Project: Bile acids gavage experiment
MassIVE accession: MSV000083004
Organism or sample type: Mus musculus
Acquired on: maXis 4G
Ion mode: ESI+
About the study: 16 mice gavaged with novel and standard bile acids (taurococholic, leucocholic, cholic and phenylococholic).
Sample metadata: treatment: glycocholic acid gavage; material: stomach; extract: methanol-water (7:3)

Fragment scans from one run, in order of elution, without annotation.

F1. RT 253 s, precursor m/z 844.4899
618.3241 / 100
619.3267 / 41
844.4888 / 22
487.2309 / 19
370.2068 / 15
242.1484 / 13
359.1718 / 11
260.1035 / 11
374.2017 / 11
483.2902 / 11
377.1787 / 11
364.1893 / 11
324.2290 / 10
215.1398 / 10

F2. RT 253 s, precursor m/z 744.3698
483.2914 / 100
370.2094 / 29
484.2986 / 28
353.1785 / 27
263.1392 / 25
199.1432 / 24
466.2661 / 20
362.2033 / 19
257.1234 / 16
136.0750 / 14
727.4085 / 12
371.2117 / 12
618.3207 / 11
465.2734 / 10

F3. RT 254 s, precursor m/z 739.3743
618.3252 / 100
619.3284 / 34
601.2876 / 19
260.1606 / 15
374.1973 / 14
472.2124 / 14
487.2311 / 13
731.4164 / 13
344.1532 / 13
343.1630 / 10
244.0931 / 10
243.1120 / 9
217.1314 / 9
359.1681 / 8

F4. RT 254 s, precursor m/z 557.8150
263.1383 / 100
264.1395 / 20
257.1227 / 15
353.1792 / 13
213.1625 / 12
240.0961 / 11
166.0829 / 10
211.1439 / 9
226.1172 / 8
370.2041 / 8
120.0829 / 8
481.2344 / 8
483.2826 / 8
86.0975 / 7

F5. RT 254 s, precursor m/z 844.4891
618.3206 / 100
619.3239 / 41
359.1736 / 25
463.1796 / 22
374.2074 / 20
487.2253 / 18
844.4976 / 18
245.1248 / 17
601.3033 / 14
260.1035 / 13
215.1409 / 11
243.1072 / 11
370.2050 / 10
403.1600 / 10

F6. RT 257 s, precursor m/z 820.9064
618.3235 / 100
619.3289 / 46
487.2210 / 18
260.1602 / 17
374.1979 / 16
359.1766 / 10
479.2073 / 10
635.2814 / 9
731.4000 / 8
601.3044 / 8
732.4109 / 8
818.4625 / 7
357.1761 / 6
618.2455 / 6

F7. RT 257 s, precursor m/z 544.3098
263.1368 / 100
264.1403 / 23
217.1351 / 20
245.1245 / 14
120.0817 / 13
257.1248 / 11
242.1482 / 11
325.1875 / 11
364.1844 / 10
86.0992 / 10
129.0992 / 10
483.2924 / 9
84.0464 / 9
267.1360 / 8

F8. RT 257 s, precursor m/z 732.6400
504.2810 / 100
458.3045 / 39
730.4467 / 31
355.2278 / 30
618.3259 / 25
356.2374 / 23
570.3557 / 22
245.1248 / 18
571.3972 / 15
344.1968 / 15
233.1450 / 14
187.1032 / 13
215.1386 / 13
216.0964 / 12

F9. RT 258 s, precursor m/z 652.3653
217.1325 / 100
426.1978 / 66
245.1285 / 54
120.0789 / 23
129.1039 / 21
177.0559 / 20
329.1502 / 19
427.2036 / 18
218.1370 / 16
136.0771 / 15
199.1828 / 14
197.1256 / 13
211.1472 / 12
178.0593 / 10

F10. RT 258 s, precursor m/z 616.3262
614.3288 / 100
501.2424 / 65
354.1753 / 63
226.1168 / 39
487.2283 / 33
359.1695 / 33
243.1346 / 29
376.1958 / 25
242.1486 / 24
374.2036 / 24
243.1081 / 21
601.2974 / 19
586.3318 / 19
502.2487 / 19

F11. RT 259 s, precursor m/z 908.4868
464.1853 / 100
483.2873 / 93
463.1782 / 62
426.1955 / 54
370.2102 / 45
484.2949 / 32
465.1876 / 27
353.1817 / 27
908.4768 / 22
466.2603 / 19
465.2849 / 19
240.0981 / 16
284.1361 / 15
890.4742 / 15

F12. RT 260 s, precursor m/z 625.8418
426.2001 / 100
245.1269 / 61
217.1324 / 53
623.0295 / 31
182.0818 / 30
329.1478 / 23
427.2030 / 23
226.1149 / 19
614.3299 / 18
354.1777 / 17
539.2786 / 14
246.1303 / 13
136.0756 / 13
599.3125 / 13

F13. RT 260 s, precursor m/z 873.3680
433.1719 / 100
463.1829 / 88
618.3360 / 24
614.3325 / 23
464.1806 / 17
245.1230 / 17
480.2686 / 16
376.2149 / 11
434.1811 / 11
211.1475 / 10
136.0750 / 9
177.0521 / 9
162.0544 / 9
487.2337 / 9

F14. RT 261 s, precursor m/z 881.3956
441.1989 / 100
177.0542 / 73
265.1516 / 73
618.3232 / 39
442.2036 / 22
619.3271 / 16
291.1299 / 16
266.1564 / 14
374.2017 / 7
878.4656 / 7
487.2260 / 7
620.3307 / 6
480.2735 / 6
263.1394 / 5

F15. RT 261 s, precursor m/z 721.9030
591.3116 / 100
592.3148 / 45
242.1503 / 37
347.1918 / 33
442.2080 / 27
460.2172 / 18
704.3917 / 18
216.0962 / 17
245.1271 / 16
574.2844 / 14
260.1637 / 13
243.1343 / 11
626.3238 / 11
370.2056 / 10

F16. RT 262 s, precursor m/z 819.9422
458.3092 / 100
245.1864 / 65
571.3898 / 56
237.1346 / 42
642.4235 / 36
459.3135 / 29
480.2767 / 23
643.4238 / 22
538.2763 / 19
350.2151 / 17
435.2368 / 16
572.3835 / 16
568.3092 / 15
817.4785 / 14

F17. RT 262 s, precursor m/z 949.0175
480.2791 / 100
245.1856 / 78
458.3073 / 67
462.2650 / 41
481.2819 / 34
571.3911 / 18
401.2858 / 15
498.2904 / 15
516.2944 / 14
482.2751 / 14
463.2696 / 13
642.4323 / 13
526.3298 / 13
885.5063 / 13

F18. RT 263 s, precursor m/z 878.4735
618.3259 / 100
619.3291 / 24
463.1741 / 21
359.1734 / 20
441.1954 / 18
487.2350 / 15
229.1537 / 15
177.0529 / 14
374.2046 / 13
217.1312 / 12
357.1798 / 12
265.1542 / 11
243.1044 / 10
375.2004 / 10

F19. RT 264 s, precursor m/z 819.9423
458.3078 / 100
642.4261 / 58
237.1344 / 50
245.1858 / 47
571.3871 / 40
350.2167 / 27
459.3114 / 24
435.2277 / 22
563.2922 / 21
538.2795 / 21
771.4730 / 20
401.2850 / 19
568.3027 / 15
492.7901 / 15

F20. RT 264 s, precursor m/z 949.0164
245.1841 / 100
480.2769 / 83
458.3070 / 53
462.2678 / 38
571.3961 / 28
481.2781 / 28
459.3097 / 13
498.2912 / 12
496.2692 / 12
514.2809 / 11
642.4254 / 11
526.3290 / 11
482.2836 / 10
463.2699 / 9

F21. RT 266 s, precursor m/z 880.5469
526.3204 / 100
880.5513 / 73
652.3994 / 56
298.1736 / 33
242.1478 / 31
229.1540 / 27
527.3225 / 26
355.2318 / 25
653.4026 / 21
316.1844 / 15
618.3185 / 14
539.3150 / 14
452.2858 / 13
565.3704 / 13

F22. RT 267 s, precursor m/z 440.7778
177.0538 / 100
229.1523 / 29
265.1526 / 12
178.0574 / 11
145.0273 / 8
211.1445 / 8
242.1463 / 6
298.1770 / 6
183.1499 / 6
86.0979 / 5
266.1565 / 4
230.1609 / 3
120.0808 / 3
214.1532 / 3

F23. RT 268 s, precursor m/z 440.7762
177.0547 / 100
229.1533 / 34
145.0292 / 27
265.1552 / 27
178.0580 / 17
248.1233 / 11
211.1383 / 10
242.1501 / 10
120.0827 / 8
316.1820 / 8
245.1245 / 7
407.2222 / 6
298.1773 / 6
183.1482 / 5

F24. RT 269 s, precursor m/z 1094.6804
526.3212 / 100
1094.6853 / 73
569.3669 / 36
527.3257 / 26
866.5322 / 26
867.5372 / 22
456.2809 / 17
779.5037 / 13
570.3648 / 11
639.4006 / 11
848.5109 / 10
868.5540 / 8
207.0634 / 7
528.3212 / 6

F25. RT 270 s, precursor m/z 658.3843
229.1529 / 100
316.1826 / 30
472.3165 / 26
230.1572 / 15
313.1881 / 12
244.0907 / 11
298.1740 / 10
159.0904 / 10
655.3842 / 10
350.2122 / 10
548.3079 / 10
187.0701 / 9
458.3043 / 9
237.1349 / 9

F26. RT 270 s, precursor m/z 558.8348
229.1527 / 100
185.1278 / 21
157.1319 / 20
230.1562 / 15
211.1437 / 11
298.1705 / 9
316.1791 / 8
548.3014 / 7
456.2801 / 7
263.1347 / 6
526.3358 / 6
173.0917 / 5
438.2668 / 5
343.1904 / 5

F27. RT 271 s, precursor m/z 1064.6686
1064.6700 / 100
526.3250 / 92
539.3539 / 46
836.5251 / 35
426.2693 / 28
527.3220 / 25
639.4064 / 21
837.5216 / 16
749.4813 / 14
818.5063 / 9
540.3594 / 9
316.1877 / 8
411.2588 / 7
750.4945 / 7

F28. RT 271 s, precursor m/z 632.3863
229.1539 / 100
316.1858 / 26
526.3236 / 17
230.1566 / 15
298.1746 / 14
625.3659 / 11
512.2839 / 8
313.1843 / 7
527.3275 / 6
317.1869 / 6
211.1456 / 6
626.3721 / 4
513.2855 / 4
200.1021 / 4

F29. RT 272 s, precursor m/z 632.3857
229.1531 / 100
230.1566 / 18
316.1857 / 18
298.1760 / 14
526.3209 / 13
313.1871 / 8
625.3699 / 8
512.2817 / 7
211.1444 / 6
280.1651 / 5
200.1046 / 5
597.3729 / 5
185.0907 / 4
495.2545 / 4

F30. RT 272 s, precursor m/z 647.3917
229.1538 / 100
316.1826 / 18
526.3207 / 14
230.1582 / 11
298.1766 / 8
200.1027 / 6
185.0906 / 6
527.3126 / 6
313.1873 / 6
639.4043 / 4
211.1448 / 4
280.1639 / 4
317.1886 / 4
183.1486 / 3

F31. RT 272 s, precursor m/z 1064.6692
526.3207 / 100
1064.6761 / 92
527.3264 / 47
836.5257 / 44
539.3611 / 36
426.2699 / 33
540.3505 / 17
427.2692 / 16
819.5100 / 14
213.1239 / 14
511.3558 / 14
837.5324 / 13
723.4369 / 11
212.1032 / 10

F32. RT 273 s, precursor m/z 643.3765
229.1533 / 100
316.1840 / 20
230.1561 / 16
298.1764 / 14
526.3199 / 13
200.1030 / 13
313.1882 / 9
625.3604 / 8
172.1108 / 5
626.3632 / 4
639.4080 / 4
299.1720 / 4
512.2792 / 4
367.1960 / 4

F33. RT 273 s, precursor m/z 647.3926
229.1535 / 100
230.1536 / 14
298.1774 / 12
316.1855 / 12
554.2476 / 7
86.1001 / 6
313.1840 / 6
172.1113 / 6
367.1108 / 6
527.3167 / 5
542.2791 / 5
211.1454 / 5
187.1431 / 5
313.1587 / 5

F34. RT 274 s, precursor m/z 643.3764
229.1529 / 100
172.1052 / 17
230.1568 / 14
316.1832 / 13
313.1855 / 12
526.3088 / 11
185.0971 / 10
200.0979 / 9
295.1787 / 9
625.3832 / 8
314.1707 / 8
242.1465 / 8
495.2367 / 8
554.2484 / 7

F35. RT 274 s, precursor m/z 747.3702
247.1105 / 100
611.3448 / 29
361.1539 / 18
370.1990 / 15
508.2210 / 12
101.0752 / 10
248.1135 / 9
637.2803 / 9
242.1447 / 9
177.0506 / 8
227.1170 / 8
227.0977 / 7
245.1287 / 7
499.2676 / 7

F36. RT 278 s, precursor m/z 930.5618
591.3163 / 100
592.3100 / 43
930.5668 / 23
227.1706 / 19
704.3908 / 14
347.1918 / 14
86.1003 / 14
162.0542 / 12
340.2580 / 12
574.2922 / 12
177.0514 / 11
129.1052 / 11
460.2128 / 10
207.0665 / 10

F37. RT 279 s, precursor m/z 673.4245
334.1729 / 100
217.1320 / 53
245.1264 / 47
237.1231 / 44
227.1753 / 42
335.1803 / 24
199.1767 / 21
447.2527 / 16
147.0769 / 12
242.1543 / 11
211.1409 / 9
120.0813 / 9
246.1329 / 7
183.1472 / 7

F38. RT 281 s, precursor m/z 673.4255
334.1758 / 100
227.1753 / 54
217.1312 / 52
245.1261 / 39
237.1223 / 25
199.1808 / 20
335.1776 / 17
242.1494 / 13
120.0808 / 13
147.0755 / 9
211.1468 / 8
212.1477 / 8
344.1898 / 8
246.1288 / 7

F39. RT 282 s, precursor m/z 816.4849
503.2850 / 100
504.2857 / 32
462.2684 / 30
560.2560 / 17
314.2077 / 15
538.2772 / 14
185.1632 / 13
213.1281 / 13
554.2457 / 11
110.0730 / 10
539.2859 / 9
86.1014 / 9
298.1682 / 9
129.1004 / 8

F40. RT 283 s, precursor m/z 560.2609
560.2620 / 100
185.1283 / 10
147.0448 / 9
121.0865 / 8
129.1012 / 8
524.2324 / 7
104.0551 / 7
337.2532 / 7
414.2826 / 7
188.1557 / 6
227.1306 / 6
259.0598 / 6
554.1898 / 6
214.1157 / 6

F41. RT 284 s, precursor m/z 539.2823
148.0047 / 100
413.2620 / 28
484.2481 / 28
502.2561 / 23
395.2534 / 21
520.2759 / 12
414.2688 / 12
485.2524 / 9
359.2297 / 7
486.2471 / 7
150.0004 / 7
503.2628 / 7
337.2557 / 7
504.2568 / 6

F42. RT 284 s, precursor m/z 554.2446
554.2469 / 100
148.0029 / 32
484.2467 / 27
502.2607 / 21
536.2325 / 19
538.2797 / 16
184.0731 / 14
520.2683 / 13
485.2493 / 12
413.2630 / 10
395.2541 / 9
185.1656 / 9
177.0539 / 7
187.1445 / 7

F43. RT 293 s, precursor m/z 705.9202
376.2207 / 100
673.3933 / 51
211.1441 / 51
463.2596 / 33
183.1474 / 31
674.4011 / 29
377.2227 / 24
625.3636 / 21
375.2076 / 19
313.1807 / 18
353.2222 / 13
200.0973 / 13
280.1668 / 11
626.3676 / 10

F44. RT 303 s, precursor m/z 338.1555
145.0288 / 100
177.0528 / 59
117.0339 / 55
144.0829 / 20
149.0599 / 20
146.0327 / 18
89.0398 / 15
134.0361 / 11
145.0814 / 9
118.0374 / 9
178.0576 / 6
143.0731 / 5
135.0479 / 4
134.0954 / 4

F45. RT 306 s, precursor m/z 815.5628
353.2464 / 100
355.2589 / 80
389.2704 / 54
373.2749 / 52
371.2566 / 36
335.2374 / 35
390.2696 / 25
177.0576 / 19
354.2467 / 17
271.1714 / 16
129.1027 / 16
372.2555 / 15
159.1167 / 14
374.2711 / 13

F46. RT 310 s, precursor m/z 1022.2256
391.2804 / 100
373.2702 / 67
817.5842 / 52
392.2897 / 22
818.5812 / 21
374.2774 / 18
819.5917 / 14
355.2637 / 14
393.2971 / 8
356.2737 / 5
207.0625 / 4
229.0663 / 4
202.0076 / 4
154.0552 / 3

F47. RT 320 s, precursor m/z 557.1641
177.0542 / 100
145.0267 / 16
178.0584 / 15
169.0482 / 10
146.9874 / 10
127.0421 / 8
127.0771 / 6
457.3553 / 6
285.0776 / 5
189.1580 / 5
184.0676 / 5
119.0878 / 5
217.0885 / 5
289.8864 / 5

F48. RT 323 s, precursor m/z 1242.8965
817.5815 / 100
426.3194 / 85
818.5845 / 54
834.6082 / 51
835.6115 / 27
427.3227 / 22
373.2712 / 14
819.5882 / 14
839.5647 / 13
836.6152 / 7
355.2622 / 4
431.2742 / 4
428.3256 / 4
374.2759 / 4

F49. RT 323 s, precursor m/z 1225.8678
817.5805 / 100
373.2717 / 61
818.5849 / 52
374.2738 / 16
355.2604 / 16
819.5887 / 14
799.5714 / 12
391.2831 / 8
800.5740 / 7
356.2650 / 4
820.5913 / 3
781.5585 / 3
375.2789 / 2
782.5590 / 2

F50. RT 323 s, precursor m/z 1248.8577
839.5625 / 100
840.5674 / 56
431.2747 / 36
818.5847 / 19
426.3190 / 19
819.5884 / 17
427.3212 / 16
841.5684 / 16
817.5815 / 9
835.6130 / 9
432.2771 / 9
836.6166 / 8
428.3243 / 6
820.5873 / 6

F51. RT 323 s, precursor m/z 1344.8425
839.5629 / 100
840.5657 / 55
841.5725 / 19
431.2766 / 8
842.5713 / 3
839.4300 / 2
373.2715 / 2
432.2823 / 2
1247.8732 / 2
524.2753 / 2
1248.8687 / 1
526.3735 / 1
527.2821 / 1
531.2995 / 1

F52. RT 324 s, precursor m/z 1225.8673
817.5817 / 100
373.2718 / 59
818.5867 / 52
355.2610 / 15
819.5886 / 15
374.2758 / 14
799.5704 / 13
800.5764 / 7
391.2823 / 7
356.2663 / 4
781.5618 / 3
375.2785 / 2
820.5891 / 2
801.5751 / 2

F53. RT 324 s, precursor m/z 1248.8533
839.5647 / 100
840.5687 / 52
431.2758 / 37
426.3193 / 22
818.5864 / 20
819.5899 / 17
427.3225 / 16
841.5708 / 15
835.6116 / 11
836.6151 / 10
817.5814 / 9
432.2776 / 8
820.5934 / 6
428.3242 / 6

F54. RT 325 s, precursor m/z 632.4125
355.2616 / 100
373.2699 / 42
356.2652 / 20
431.2728 / 19
465.2490 / 16
374.2692 / 7
419.2591 / 7
207.1463 / 6
373.2241 / 6
447.2392 / 6
356.3096 / 5
358.2638 / 5
428.2748 / 5
614.4020 / 4

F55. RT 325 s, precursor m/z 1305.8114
897.5208 / 100
489.2338 / 52
898.5253 / 45
899.5151 / 39
840.5715 / 31
839.5629 / 31
491.2322 / 24
900.5231 / 22
490.2374 / 18
431.2679 / 12
861.5432 / 9
373.2698 / 8
841.5925 / 8
432.2779 / 6

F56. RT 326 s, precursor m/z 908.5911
464.2820 / 100
500.3032 / 55
482.2961 / 29
465.2764 / 28
483.2868 / 18
497.3206 / 9
146.0637 / 8
497.2726 / 8
502.3086 / 8
498.3605 / 8
389.1868 / 7
499.2900 / 7
501.3068 / 7
496.3197 / 7

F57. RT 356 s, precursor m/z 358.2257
358.2264 / 100
342.1946 / 41
343.2003 / 17
237.1331 / 8
344.2035 / 5
105.0707 / 4
328.1735 / 4
300.1596 / 3
156.0898 / 2
215.0844 / 2
121.0996 / 2
222.1196 / 2
313.1688 / 2
275.2047 / 2

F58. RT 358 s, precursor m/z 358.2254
358.2267 / 100
342.1955 / 57
343.2010 / 18
344.2087 / 8
237.1393 / 6
251.1500 / 4
342.1547 / 4
195.1042 / 4
222.1207 / 3
314.1763 / 3
315.1799 / 3
316.1888 / 3
346.1579 / 2
238.1397 / 2

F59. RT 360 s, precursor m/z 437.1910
437.1914 / 100
159.1187 / 16
184.0694 / 10
119.0890 / 9
213.1620 / 9
185.1254 / 8
105.0726 / 8
282.2807 / 7
199.1079 / 7
191.1420 / 6
305.1249 / 6
123.0549 / 6
235.1379 / 6
287.9634 / 6

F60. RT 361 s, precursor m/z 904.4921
490.2881 / 100
491.2917 / 24
431.2145 / 16
104.1076 / 10
492.2921 / 4
432.2159 / 4
437.1937 / 2
468.3070 / 1
